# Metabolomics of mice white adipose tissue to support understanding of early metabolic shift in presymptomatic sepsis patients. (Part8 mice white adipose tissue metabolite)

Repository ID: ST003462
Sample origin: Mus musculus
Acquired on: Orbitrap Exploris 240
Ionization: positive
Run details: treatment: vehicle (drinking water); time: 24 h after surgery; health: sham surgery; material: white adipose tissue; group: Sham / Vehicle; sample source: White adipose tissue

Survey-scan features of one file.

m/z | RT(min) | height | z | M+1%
261.037 | 1.06 | 7.5e5 | 1 | 7
133.097 | 1.06 | 4.1e5 | - | -
116.071 | 1.06 | 3.7e5 | - | -
627.201 | 1.06 | 2.0e5 | - | -
115.087 | 1.06 | 1.4e5 | - | -
134.069 | 1.07 | 7.1e5 | - | -
83.060 | 1.07 | 6.2e5 | 1 | 4
113.084 | 1.07 | 4.7e5 | 1 | 6
155.079 | 1.07 | 8.8e4 | - | -
164.930 | 1.08 | 1.0e6 | - | -
158.964 | 1.08 | 8.8e5 | - | -
169.095 | 1.08 | 7.0e5 | - | -
207.051 | 1.08 | 6.7e5 | - | -
191.077 | 1.08 | 5.2e5 | - | -
142.948 | 1.08 | 5.1e5 | - | -
320.868 | 1.08 | 3.7e5 | - | -
276.871 | 1.08 | 3.0e5 | - | -
298.187 | 1.08 | 2.7e5 | - | -
304.895 | 1.08 | 2.6e5 | - | -
336.842 | 1.08 | 2.0e5 | - | -
156.042 | 1.08 | 1.8e5 | - | -
236.907 | 1.08 | 1.7e5 | - | -
150.043 | 1.08 | 1.6e5 | - | -
305.001 | 1.08 | 1.6e5 | - | -
127.039 | 1.08 | 1.4e5 | - | -
171.053 | 1.08 | 1.2e5 | - | -
336.949 | 1.08 | 9.3e4 | - | -
212.852 | 1.09 | 6.2e5 | - | -
283.019 | 1.09 | 5.5e5 | 1 | 7
120.966 | 1.09 | 4.0e5 | - | -
298.993 | 1.09 | 3.5e5 | - | -
158.922 | 1.09 | 3.3e5 | - | -
174.896 | 1.09 | 3.3e5 | - | -
320.975 | 1.09 | 2.4e5 | - | -
198.876 | 1.09 | 2.2e5 | - | -
278.881 | 1.09 | 1.5e5 | - | -
225.016 | 1.09 | 1.5e5 | - | -
84.911 | 1.09 | 1.4e5 | - | -
313.008 | 1.09 | 1.3e5 | - | -
335.074 | 1.09 | 1.1e5 | - | -
275.053 | 1.10 | 6.5e5 | - | -
164.008 | 1.10 | 3.0e5 | - | -
297.034 | 1.10 | 2.0e5 | 1 | 30
179.982 | 1.10 | 1.3e5 | - | -
184.108 | 1.10 | 1.0e5 | - | -
76.039 | 1.12 | 9.2e5 | - | -
130.086 | 1.12 | 9.2e5 | 1 | 7
142.026 | 1.12 | 6.3e5 | - | -
243.026 | 1.12 | 4.3e5 | - | -
98.984 | 1.12 | 4.1e5 | - | -
109.028 | 1.12 | 2.4e5 | - | -
205.155 | 1.12 | 2.2e5 | - | -
84.081 | 1.12 | 1.9e5 | - | -
253.008 | 1.12 | 1.1e5 | - | -
107.930 | 1.12 | 1.0e5 | - | -
207.005 | 1.12 | 9.0e4 | - | -
118.086 | 1.13 | 9.3e5 | - | -
88.039 | 1.13 | 7.4e5 | - | -
170.092 | 1.13 | 6.7e5 | - | -
163.978 | 1.13 | 6.5e5 | - | -
169.986 | 1.13 | 5.2e5 | - | -
185.960 | 1.13 | 4.4e5 | - | -
223.075 | 1.13 | 3.5e5 | - | -
173.021 | 1.13 | 3.2e5 | - | -
87.055 | 1.13 | 2.7e5 | - | -
161.128 | 1.13 | 2.6e5 | - | -
209.132 | 1.13 | 2.4e5 | - | -
417.257 | 1.13 | 1.8e5 | - | -
318.177 | 1.13 | 1.5e5 | - | -
74.024 | 1.13 | 1.5e5 | - | -
191.139 | 1.13 | 1.4e5 | - | -
412.113 | 1.13 | 1.3e5 | - | -
309.166 | 1.13 | 1.2e5 | - | -
181.071 | 1.13 | 1.2e5 | - | -
97.028 | 1.13 | 1.1e5 | - | -
171.017 | 1.13 | 9.7e4 | - | -
213.098 | 1.13 | 9.5e4 | - | -
134.045 | 1.14 | 1.0e6 | 1 | 6
206.055 | 1.14 | 9.7e5 | 1 | 6
108.011 | 1.14 | 6.9e5 | - | -
222.029 | 1.14 | 6.6e5 | - | -
109.076 | 1.14 | 5.2e5 | - | -
185.071 | 1.14 | 5.0e5 | - | -
398.033 | 1.14 | 3.1e5 | - | -
275.171 | 1.14 | 2.9e5 | - | -
111.075 | 1.14 | 2.3e5 | - | -
157.074 | 1.14 | 2.0e5 | - | -
127.021 | 1.14 | 1.9e5 | - | -
273.969 | 1.14 | 1.8e5 | - | -
304.956 | 1.14 | 1.7e5 | - | -
331.070 | 1.14 | 1.6e5 | - | -
376.051 | 1.14 | 1.2e5 | - | -
280.995 | 1.14 | 1.0e5 | - | -
125.000 | 1.15 | 3.9e5 | - | -
196.968 | 1.15 | 3.7e5 | - | -
367.139 | 1.15 | 3.0e5 | - | -
335.022 | 1.15 | 2.3e5 | - | -
175.144 | 1.16 | 6.0e5 | - | -
110.027 | 1.16 | 5.9e5 | - | -
272.089 | 1.16 | 5.8e5 | - | -
218.150 | 1.16 | 5.0e5 | 1 | 11
198.053 | 1.16 | 3.3e5 | - | -
243.109 | 1.16 | 1.4e5 | - | -
283.998 | 1.16 | 1.2e5 | - | -
248.160 | 1.16 | 1.0e5 | - | -
84.960 | 1.16 | 9.3e4 | - | -
238.045 | 1.16 | 9.1e4 | - | -
189.980 | 1.17 | 2.6e5 | - | -
101.071 | 1.18 | 4.9e5 | - | -
326.108 | 1.18 | 3.7e5 | - | -
290.087 | 1.18 | 3.1e5 | - | -
74.060 | 1.19 | 1.0e6 | - | -
247.058 | 1.20 | 3.7e5 | - | -
132.066 | 1.20 | 2.3e5 | - | -
192.123 | 1.21 | 9.8e5 | - | -
537.195 | 1.21 | 8.7e5 | - | -
102.055 | 1.21 | 7.8e5 | - | -
125.001 | 1.21 | 7.8e5 | - | -
285.070 | 1.21 | 4.3e5 | - | -
140.143 | 1.21 | 3.3e5 | - | -
124.998 | 1.21 | 2.8e5 | - | -
76.076 | 1.21 | 2.2e5 | - | -
357.027 | 1.21 | 2.0e5 | - | -
71.073 | 1.21 | 2.0e5 | - | -
348.006 | 1.21 | 2.0e5 | - | -
158.092 | 1.21 | 1.6e5 | - | -
172.992 | 1.21 | 1.5e5 | - | -
72.961 | 1.21 | 9.7e4 | - | -
153.092 | 1.22 | 6.9e5 | - | -
358.035 | 1.22 | 6.3e5 | - | -
170.092 | 1.22 | 4.7e5 | - | -
247.986 | 1.22 | 4.1e5 | - | -
262.103 | 1.22 | 4.0e5 | - | -
198.124 | 1.22 | 3.3e5 | - | -
80.049 | 1.22 | 2.7e5 | - | -
313.310 | 1.22 | 2.1e5 | - | -
135.081 | 1.22 | 1.8e5 | - | -
240.099 | 1.22 | 1.5e5 | - | -
85.028 | 1.22 | 1.4e5 | - | -
301.152 | 1.24 | 8.4e5 | - | -
198.097 | 1.24 | 6.5e5 | - | -
180.087 | 1.24 | 2.7e5 | - | -
106.086 | 1.24 | 2.7e5 | - | -
163.060 | 1.24 | 1.2e5 | - | -
145.050 | 1.24 | 1.2e5 | - | -
160.097 | 1.25 | 4.3e5 | - | -
203.053 | 1.26 | 7.9e5 | - | -
148.114 | 1.26 | 3.7e5 | - | -
263.074 | 1.26 | 1.8e5 | - | -
219.027 | 1.26 | 1.2e5 | - | -
227.114 | 1.26 | 1.2e5 | - | -
72.937 | 1.26 | 9.3e4 | - | -
105.104 | 1.27 | 7.4e5 | - | -
122.027 | 1.27 | 3.0e5 | - | -
90.091 | 1.27 | 1.1e5 | - | -
223.081 | 1.27 | 1.0e5 | - | -
156.042 | 1.28 | 2.2e5 | - | -
140.068 | 1.28 | 1.5e5 | - | -
237.181 | 1.28 | 1.4e5 | - | -
150.113 | 1.28 | 1.0e5 | - | -
243.183 | 1.28 | 9.4e4 | - | -
354.285 | 1.29 | 1.1e5 | - | -
119.959 | 1.30 | 1.7e5 | - | -
159.076 | 1.30 | 1.6e5 | - | -
134.961 | 1.30 | 1.5e5 | - | -
176.103 | 1.30 | 1.5e5 | - | -
233.063 | 1.30 | 1.0e5 | - | -
241.130 | 1.31 | 4.8e5 | 1 | 16
168.087 | 1.32 | 4.2e5 | - | -
164.128 | 1.32 | 1.6e5 | - | -
146.081 | 1.32 | 1.5e5 | - | -
150.076 | 1.32 | 1.5e5 | - | -
133.050 | 1.32 | 1.4e5 | - | -
189.016 | 1.32 | 1.0e5 | - | -
260.053 | 1.34 | 8.5e5 | 1 | 11
138.055 | 1.34 | 7.8e5 | 1 | 9
168.066 | 1.34 | 6.5e5 | - | -
222.097 | 1.34 | 5.0e5 | - | -
218.113 | 1.34 | 4.2e5 | - | -
144.066 | 1.34 | 3.4e5 | - | -
126.055 | 1.34 | 3.2e5 | - | -
177.087 | 1.34 | 2.2e5 | - | -
104.071 | 1.36 | 3.1e5 | - | -
130.086 | 1.36 | 2.2e5 | - | -
170.092 | 1.36 | 1.8e5 | - | -
115.037 | 1.37 | 1.0e6 | - | -
192.979 | 1.37 | 8.5e5 | - | -
87.044 | 1.37 | 2.0e5 | - | -
86.060 | 1.37 | 1.3e5 | - | -
193.151 | 1.38 | 5.0e5 | - | -
114.055 | 1.38 | 3.3e5 | - | -
111.148 | 1.39 | 7.7e5 | - | -
85.028 | 1.39 | 7.4e5 | - | -
163.110 | 1.39 | 7.2e5 | - | -
203.086 | 1.39 | 6.6e5 | - | -
73.969 | 1.39 | 3.9e5 | - | -
68.130 | 1.39 | 2.9e5 | - | -
66.116 | 1.39 | 2.2e5 | - | -
68.129 | 1.39 | 2.1e5 | - | -
292.904 | 1.39 | 1.3e5 | - | -
128.107 | 1.39 | 1.0e5 | - | -
88.076 | 1.40 | 5.4e5 | - | -
323.218 | 1.40 | 3.7e5 | - | -
119.959 | 1.40 | 2.1e5 | - | -
118.943 | 1.40 | 1.8e5 | - | -
66.115 | 1.40 | 1.6e5 | - | -
158.962 | 1.40 | 1.1e5 | - | -
146.937 | 1.40 | 1.1e5 | - | -
247.042 | 1.42 | 8.1e5 | - | -
263.016 | 1.42 | 2.1e5 | - | -
115.039 | 1.42 | 1.0e5 | - | -
224.076 | 1.44 | 3.9e5 | - | -
193.071 | 1.44 | 3.1e5 | - | -
114.091 | 1.44 | 2.9e5 | - | -
189.039 | 1.44 | 2.6e5 | - | -
242.087 | 1.44 | 2.5e5 | - | -
182.102 | 1.44 | 1.6e5 | - | -
76.076 | 1.44 | 1.1e5 | - | -
365.105 | 1.45 | 3.8e5 | 1 | 11
80.049 | 1.45 | 2.5e5 | - | -
381.079 | 1.45 | 1.6e5 | - | -
203.223 | 1.45 | 1.5e5 | - | -
304.162 | 1.45 | 9.1e4 | - | -
360.150 | 1.46 | 9.6e5 | - | -
260.053 | 1.46 | 5.9e5 | 1 | 8
325.113 | 1.46 | 5.1e5 | - | -
144.065 | 1.46 | 4.9e5 | - | -
161.092 | 1.46 | 3.0e5 | - | -
278.128 | 1.46 | 2.2e5 | - | -
586.195 | 1.46 | 1.4e5 | - | -
458.187 | 1.46 | 1.4e5 | - | -
252.144 | 1.46 | 1.2e5 | - | -
465.169 | 1.47 | 4.7e5 | - | -
215.995 | 1.47 | 3.0e5 | - | -
126.055 | 1.47 | 3.0e5 | 1 | 8
137.071 | 1.48 | 6.8e5 | - | -
168.066 | 1.48 | 5.4e5 | 1 | 10
173.042 | 1.49 | 2.1e5 | - | -
263.074 | 1.49 | 1.2e5 | - | -
115.087 | 1.49 | 8.8e4 | - | -
191.103 | 1.50 | 2.5e5 | - | -
405.009 | 1.50 | 1.3e5 | - | -
168.087 | 1.50 | 1.1e5 | - | -
176.128 | 1.52 | 9.4e5 | - | -
584.088 | 1.52 | 1.2e5 | - | -
111.055 | 1.53 | 2.7e5 | - | -
147.076 | 1.54 | 5.7e5 | - | -
345.078 | 1.54 | 5.2e5 | - | -
73.969 | 1.54 | 3.4e5 | - | -
177.956 | 1.54 | 1.7e5 | - | -
154.059 | 1.54 | 1.2e5 | - | -
136.048 | 1.54 | 8.9e4 | - | -
189.135 | 1.55 | 1.1e6 | - | -
191.103 | 1.55 | 6.5e5 | - | -
246.181 | 1.55 | 5.9e5 | - | -
162.956 | 1.55 | 5.6e5 | - | -
219.098 | 1.55 | 5.3e5 | - | -
286.105 | 1.55 | 4.8e5 | - | -
134.027 | 1.55 | 4.6e5 | - | -
97.028 | 1.55 | 4.5e5 | - | -
80.049 | 1.55 | 4.2e5 | - | -
201.087 | 1.55 | 3.9e5 | - | -
232.001 | 1.55 | 3.1e5 | - | -
163.940 | 1.55 | 2.5e5 | - | -
143.082 | 1.55 | 2.4e5 | - | -
102.055 | 1.55 | 2.2e5 | - | -
317.193 | 1.55 | 2.2e5 | - | -
252.144 | 1.55 | 2.2e5 | - | -
172.992 | 1.55 | 2.0e5 | - | -
179.049 | 1.55 | 2.0e5 | - | -
134.961 | 1.55 | 1.8e5 | - | -
88.021 | 1.55 | 1.7e5 | - | -
148.060 | 1.55 | 1.6e5 | - | -
213.016 | 1.55 | 1.4e5 | - | -
249.156 | 1.55 | 1.4e5 | - | -
90.971 | 1.55 | 1.3e5 | - | -
127.050 | 1.55 | 1.1e5 | - | -
72.961 | 1.55 | 1.0e5 | - | -
83.060 | 1.55 | 1.0e5 | - | -
115.050 | 1.55 | 1.0e5 | - | -
218.113 | 1.55 | 9.2e4 | - | -
87.044 | 1.55 | 9.0e4 | - | -
173.092 | 1.55 | 8.7e4 | - | -
87.055 | 1.55 | 8.7e4 | - | -
249.108 | 1.56 | 2.7e5 | - | -
255.145 | 1.57 | 1.3e5 | - | -
215.016 | 1.58 | 5.3e5 | - | -
230.990 | 1.58 | 1.4e5 | - | -
193.064 | 1.58 | 9.9e4 | - | -
224.076 | 1.60 | 2.5e5 | 1 | 8
189.039 | 1.60 | 1.7e5 | - | -
361.165 | 1.60 | 1.2e5 | - | -
521.106 | 1.61 | 1.9e5 | - | -
223.116 | 1.61 | 1.4e5 | - | -
252.078 | 1.61 | 1.1e5 | - | -
523.104 | 1.61 | 1.1e5 | - | -
302.026 | 1.61 | 8.9e4 | - | -
284.089 | 1.62 | 5.8e5 | 1 | 10
114.091 | 1.62 | 2.7e5 | - | -
292.018 | 1.62 | 2.3e5 | 1 | 11
277.103 | 1.62 | 1.9e5 | - | -
259.092 | 1.62 | 1.3e5 | - | -
144.066 | 1.64 | 9.7e5 | 1 | 7
116.107 | 1.64 | 8.7e4 | - | -
217.118 | 1.66 | 1.1e5 | - | -
89.964 | 1.68 | 6.7e5 | - | -
119.959 | 1.68 | 1.4e5 | - | -
302.136 | 1.68 | 8.8e4 | - | -
188.115 | 1.69 | 3.5e5 | 2 | 16
375.224 | 1.69 | 2.6e5 | 1 | 18
114.091 | 1.72 | 2.8e5 | - | -
127.073 | 1.74 | 5.4e5 | - | -
80.049 | 1.75 | 9.2e5 | - | -
187.108 | 1.77 | 3.4e5 | 1 | 7
462.825 | 1.77 | 1.3e5 | - | -
317.193 | 1.78 | 2.5e5 | 1 | 11
232.129 | 1.78 | 2.3e5 | - | -
263.889 | 1.78 | 2.3e5 | - | -
216.140 | 1.79 | 4.2e5 | 2 | 18
360.224 | 1.79 | 1.1e5 | - | -
81.047 | 1.80 | 2.2e5 | - | -
119.959 | 1.80 | 1.6e5 | - | -
375.710 | 1.80 | 1.3e5 | - | -
229.118 | 1.80 | 9.6e4 | - | -
324.059 | 1.81 | 4.5e5 | 1 | 14
123.055 | 1.81 | 4.2e5 | - | -
253.129 | 1.81 | 1.4e5 | - | -
112.050 | 1.81 | 1.4e5 | - | -
255.098 | 1.83 | 5.6e5 | 1 | 11
73.084 | 1.83 | 2.8e5 | - | -
218.011 | 1.83 | 2.5e5 | - | -
177.087 | 1.85 | 1.3e5 | - | -
104.071 | 1.86 | 5.2e5 | - | -
73.969 | 1.86 | 2.8e5 | - | -
122.071 | 1.87 | 4.2e5 | - | -
289.187 | 1.87 | 3.2e5 | - | -
113.060 | 1.87 | 1.7e5 | - | -
159.013 | 1.87 | 1.1e5 | - | -
256.275 | 1.88 | 6.6e5 | - | -
167.091 | 1.88 | 4.5e5 | 1 | 8
97.028 | 1.88 | 3.4e5 | - | -
140.143 | 1.88 | 3.3e5 | - | -
191.972 | 1.88 | 2.4e5 | - | -
173.165 | 1.88 | 2.0e5 | - | -
245.113 | 1.88 | 1.8e5 | - | -
213.016 | 1.88 | 1.4e5 | - | -
282.290 | 1.88 | 1.4e5 | - | -
205.118 | 1.90 | 7.4e5 | 1 | 9
267.137 | 1.90 | 6.4e5 | - | -
246.156 | 1.90 | 2.5e5 | - | -
134.081 | 1.91 | 3.2e5 | - | -
369.250 | 1.91 | 1.2e5 | 1 | 22
73.969 | 1.92 | 3.2e5 | - | -
185.128 | 1.92 | 1.5e5 | - | -
177.039 | 1.93 | 6.3e5 | - | -
84.044 | 1.93 | 5.5e5 | 1 | 4
141.018 | 1.93 | 4.1e5 | - | -
210.061 | 1.93 | 4.0e5 | - | -
114.091 | 1.93 | 3.0e5 | - | -
95.013 | 1.93 | 1.7e5 | - | -
85.028 | 1.93 | 1.1e5 | - | -
173.092 | 1.94 | 1.3e5 | - | -
180.087 | 1.96 | 7.6e5 | 1 | 6
145.050 | 1.96 | 7.2e5 | 1 | 8
411.147 | 1.96 | 4.3e5 | - | -
85.028 | 1.96 | 3.5e5 | - | -
163.060 | 1.96 | 3.3e5 | 1 | 7
233.042 | 1.96 | 1.9e5 | - | -
195.086 | 1.96 | 1.9e5 | - | -
127.039 | 1.96 | 1.5e5 | - | -
246.181 | 1.96 | 1.3e5 | - | -
375.199 | 1.96 | 9.0e4 | - | -
295.011 | 1.96 | 8.7e4 | - | -
146.118 | 1.97 | 1.5e5 | 1 | 9
132.958 | 1.98 | 3.1e5 | - | -
223.148 | 1.98 | 1.2e5 | - | -
212.139 | 1.99 | 2.0e5 | 1 | 11
130.086 | 2.00 | 1.6e5 | - | -
146.027 | 2.00 | 1.0e5 | - | -
264.873 | 2.02 | 2.5e5 | 1 | 7
231.170 | 2.02 | 2.1e5 | - | -
317.218 | 2.02 | 8.7e4 | - | -
118.086 | 2.03 | 8.9e5 | - | -
388.230 | 2.03 | 2.2e5 | 1 | 20
150.969 | 2.03 | 1.7e5 | - | -
282.883 | 2.03 | 1.0e5 | - | -
79.956 | 2.03 | 1.0e5 | - | -
144.066 | 2.07 | 6.7e5 | 1 | 7
102.055 | 2.07 | 1.0e5 | - | -
232.165 | 2.08 | 1.4e5 | - | -
190.964 | 2.09 | 8.4e5 | 1 | 3
189.073 | 2.09 | 3.1e5 | 1 | 6
308.899 | 2.09 | 2.1e5 | 1 | 10
162.969 | 2.09 | 2.1e5 | - | -
144.958 | 2.09 | 1.9e5 | - | -
307.915 | 2.09 | 1.0e5 | - | -
208.974 | 2.09 | 9.3e4 | - | -
233.113 | 2.10 | 5.9e5 | 1 | 9
361.219 | 2.11 | 8.8e4 | - | -
119.959 | 2.13 | 1.5e5 | - | -
